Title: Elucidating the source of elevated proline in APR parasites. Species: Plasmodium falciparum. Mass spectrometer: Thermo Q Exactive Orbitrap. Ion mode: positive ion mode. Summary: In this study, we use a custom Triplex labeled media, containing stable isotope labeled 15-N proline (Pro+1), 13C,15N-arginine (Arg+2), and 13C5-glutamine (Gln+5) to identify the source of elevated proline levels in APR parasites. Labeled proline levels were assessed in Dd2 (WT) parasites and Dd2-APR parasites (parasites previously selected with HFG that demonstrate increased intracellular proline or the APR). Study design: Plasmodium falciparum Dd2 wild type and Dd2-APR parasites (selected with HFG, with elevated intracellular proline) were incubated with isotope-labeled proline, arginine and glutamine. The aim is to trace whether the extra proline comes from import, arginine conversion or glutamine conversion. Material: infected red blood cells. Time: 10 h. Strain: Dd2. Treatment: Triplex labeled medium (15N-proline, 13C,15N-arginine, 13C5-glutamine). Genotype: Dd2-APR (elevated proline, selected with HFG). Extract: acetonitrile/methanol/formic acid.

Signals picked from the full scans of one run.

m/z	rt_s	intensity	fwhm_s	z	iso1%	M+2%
88.058	455	9.0e5	4	-	-	-
102.055	455	4.8e5	4	-	-	-
152.074	455	3.9e5	3	-	-	-
245.955	455	3.8e5	3	-	-	-
370.931	455	1.8e5	3	-	-	-
234.997	455	2.7e5	3	-	-	-
197.042	455	2.5e5	5	-	-	-
602.263	455	8.1e5	3	1	35	20
586.289	456	1.9e5	3	-	-	-
530.302	457	3.3e5	4	1	27	-
562.329	457	8.8e5	4	1	31	8
181.962	457	6.9e5	3	-	-	-
558.297	457	4.4e5	4	1	33	-
524.373	458	2.7e5	4	1	32	-
538.247	458	9.9e5	4	1	27	37
516.286	458	3.6e5	4	1	28	-
106.050	458	3.6e5	4	-	-	-
534.297	458	2.1e5	3	1	40	-
188.069	459	5.6e5	4	1	8	13
500.291	459	3.2e5	5	1	31	34
77.038	459	2.6e5	4	-	-	-
118.065	460	9.6e5	4	-	-	-
172.095	460	3.1e5	7	-	-	-
488.312	460	1.7e5	5	-	-	-
255.098	460	7.9e5	5	1	13	-
123.056	460	1.3e6	5	1	7	-
414.815	460	2.6e5	11	-	-	-
74.096	461	3.8e5	11	-	-	-
110.020	463	4.5e5	9	-	-	-
211.941	463	2.5e5	9	-	-	-
181.989	463	1.8e5	7	-	-	-
172.957	463	1.7e5	5	-	-	-
140.996	463	1.7e5	7	-	-	-
234.957	464	5.4e5	10	-	-	-
193.931	464	3.5e5	8	-	-	-
184.091	464	2.5e5	5	-	-	-
180.990	464	2.3e5	10	-	-	-
183.989	464	2.2e5	8	-	-	-
97.969	464	1.9e5	10	-	-	-
246.171	464	1.7e5	4	-	-	-
241.204	464	8.7e5	4	2	27	-
300.863	464	2.0e5	11	-	-	-
294.038	464	2.0e5	4	-	-	-
130.159	464	1.9e5	16	-	-	-
77.038	464	2.7e5	5	-	-	-
548.349	464	2.2e5	4	1	30	-
510.393	465	1.2e6	4	1	28	6
142.948	465	1.2e6	14	-	-	-
118.066	465	9.5e5	2	-	-	-
496.341	465	5.0e5	5	1	25	-
452.315	465	4.8e5	5	-	-	-
278.881	465	4.4e5	13	-	-	-
121.966	465	3.3e5	7	-	-	-
398.841	465	2.9e5	8	-	-	-
305.900	465	2.7e5	4	-	-	-
103.956	465	2.6e5	6	-	-	-
287.889	465	2.6e5	4	-	-	-
328.916	465	2.1e5	6	-	-	-
123.965	465	1.9e5	6	-	-	-
266.152	466	2.5e5	19	-	-	-
84.911	466	1.8e5	4	-	-	-
90.055	467	6.1e5	5	-	-	-
382.867	467	2.4e5	5	-	-	-
164.930	467	7.5e5	9	-	-	-
262.907	468	4.7e5	7	-	-	-
72.081	468	1.9e5	4	-	-	-
508.377	468	1.1e6	4	1	30	-
217.062	468	1.9e5	3	-	-	-
124.040	468	1.8e5	7	-	-	-
247.167	468	1.8e5	11	-	-	-
233.036	468	6.5e5	2	1	8	9
120.102	468	3.7e5	5	-	-	-
283.144	468	2.9e5	4	-	-	-
496.377	469	4.8e5	3	-	-	-
315.018	469	2.9e5	3	-	-	-
403.030	469	2.5e5	2	-	-	-
125.987	469	2.0e5	10	-	-	-
212.074	469	1.7e5	32	-	-	-
346.048	469	5.8e5	3	-	-	-
195.080	469	5.0e5	4	-	-	-
352.055	469	3.3e5	2	-	-	-
88.076	469	2.7e5	1	-	-	-
323.011	469	2.1e5	3	-	-	-
285.066	470	1.9e5	3	-	-	-
119.069	470	1.7e5	16	-	-	-
327.130	470	1.3e6	3	1	17	-
348.071	470	8.1e5	6	-	-	-
335.090	470	6.3e5	3	-	-	-
99.091	470	6.2e5	1	-	-	-
543.151	470	2.8e5	2	-	-	-
281.056	470	2.5e5	3	-	-	-
568.173	470	8.3e5	2	1	23	-
239.075	470	3.2e5	2	-	-	-
565.230	470	2.6e5	3	-	-	-
522.172	470	1.9e5	2	-	-	-
203.931	470	2.0e5	1	-	-	-
223.989	470	2.0e5	13	-	-	-
760.270	470	1.9e5	3	-	-	-
775.241	470	1.8e5	2	-	-	-
573.190	471	2.7e5	2	-	-	-
99.091	471	1.3e6	1	-	-	-
179.049	471	1.2e6	3	-	-	-
537.144	471	4.6e5	3	-	-	-
86.060	471	2.9e5	3	-	-	-
754.263	471	2.8e5	6	-	-	-
324.000	471	2.5e5	3	-	-	-
315.008	471	2.5e5	2	-	-	-
302.115	471	8.8e5	11	-	-	-
139.988	471	8.4e5	2	-	-	-
233.060	471	3.6e5	3	-	-	-
414.236	471	3.1e5	2	-	-	-
140.996	471	2.7e5	1	-	-	-
111.021	471	2.6e5	2	-	-	-
124.795	471	2.5e5	7	-	-	-
551.208	472	1.3e6	3	-	-	-
239.076	472	9.2e5	2	-	-	-
502.186	472	8.8e5	7	-	-	-
133.061	472	1.1e6	2	-	-	-
157.134	472	4.3e5	5	-	-	-
481.196	472	2.4e5	3	-	-	-
476.935	472	8.9e5	2	-	-	-
755.258	472	4.5e5	2	-	-	-
652.334	472	4.0e5	1	-	-	-
152.037	472	9.1e5	4	-	-	-
119.300	472	8.3e5	4	-	-	-
88.076	472	6.3e5	3	-	-	-
81.919	472	6.0e5	5	-	-	-
548.187	472	4.7e5	2	-	-	-
221.096	472	2.9e5	3	-	-	-
70.065	472	2.0e5	4	-	-	-
481.208	473	4.5e5	2	-	-	-
553.107	473	3.4e5	5	-	-	-
753.260	473	1.2e6	6	-	-	-
110.020	473	1.1e6	2	-	-	-
131.118	473	9.3e5	6	-	-	-
98.512	473	7.8e5	2	-	-	-
297.021	473	4.5e5	2	-	-	-
81.918	473	2.0e5	3	-	-	-
87.055	473	2.0e5	7	-	-	-
476.927	473	8.5e5	2	-	-	-
263.093	473	7.4e5	9	-	-	-
237.322	473	7.0e5	4	-	-	-
240.910	473	6.2e5	4	-	-	-
134.118	473	3.7e5	5	-	-	-
239.672	473	1.9e5	6	-	-	-
612.255	473	1.0e6	4	-	-	-
242.099	473	3.8e5	5	-	-	-
371.160	474	4.3e5	3	-	-	-
261.134	474	4.1e5	7	-	-	-
77.038	474	3.9e5	3	-	-	-
279.099	474	3.5e5	5	-	-	-
374.157	474	7.3e5	5	-	-	-
88.076	474	5.6e5	2	-	-	-
261.102	474	3.6e5	2	-	-	-
154.991	474	1.1e6	3	-	-	-
305.900	474	7.7e5	2	-	-	-
477.090	474	5.2e5	3	-	-	-
529.130	474	4.5e5	3	-	-	-
183.989	474	4.1e5	1	-	-	-
262.086	475	4.6e5	3	-	-	-
344.186	475	3.1e5	3	-	-	-
330.074	475	4.2e5	6	-	-	-
239.076	475	6.9e5	2	-	-	-
477.483	475	3.6e5	2	-	-	-
759.269	476	7.8e5	7	1	33	-
261.074	476	6.4e5	10	-	-	-
261.200	476	4.8e5	7	-	-	-
277.047	476	3.3e5	7	-	-	-
277.183	476	2.6e5	2	-	-	-
260.976	476	4.1e5	6	-	-	-
264.088	476	3.0e5	9	-	-	-
113.107	476	3.0e5	7	-	-	-
483.365	476	2.3e5	2	-	-	-
116.034	476	2.2e5	5	-	-	-
314.175	476	1.9e5	6	-	-	-
146.118	476	1.9e5	1	-	-	-
277.050	476	1.9e5	2	-	-	-
287.889	476	1.3e6	1	-	-	-
154.991	476	1.2e6	2	-	-	-
328.916	476	9.8e5	2	-	-	-
305.900	476	8.1e5	2	-	-	-
97.969	476	6.3e5	2	-	-	-
180.990	476	5.0e5	3	-	-	-
234.957	476	4.2e5	3	-	-	-
183.989	476	3.7e5	2	-	-	-
139.964	476	3.6e5	1	-	-	-
264.873	476	3.0e5	2	-	-	-
307.900	476	2.8e5	2	-	-	-
276.940	476	2.7e5	2	-	-	-
223.989	476	2.6e5	2	-	-	-
334.053	476	2.2e5	2	-	-	-
277.110	476	1.9e5	3	-	-	-
84.081	476	8.0e5	3	-	-	-
77.038	476	3.5e5	3	-	-	-
277.077	476	2.5e5	5	-	-	-
343.162	477	5.5e5	4	-	-	-
522.173	477	3.7e5	4	-	-	-
193.930	477	3.2e5	2	-	-	-
315.008	477	2.3e5	2	-	-	-
499.225	477	2.1e5	4	-	-	-
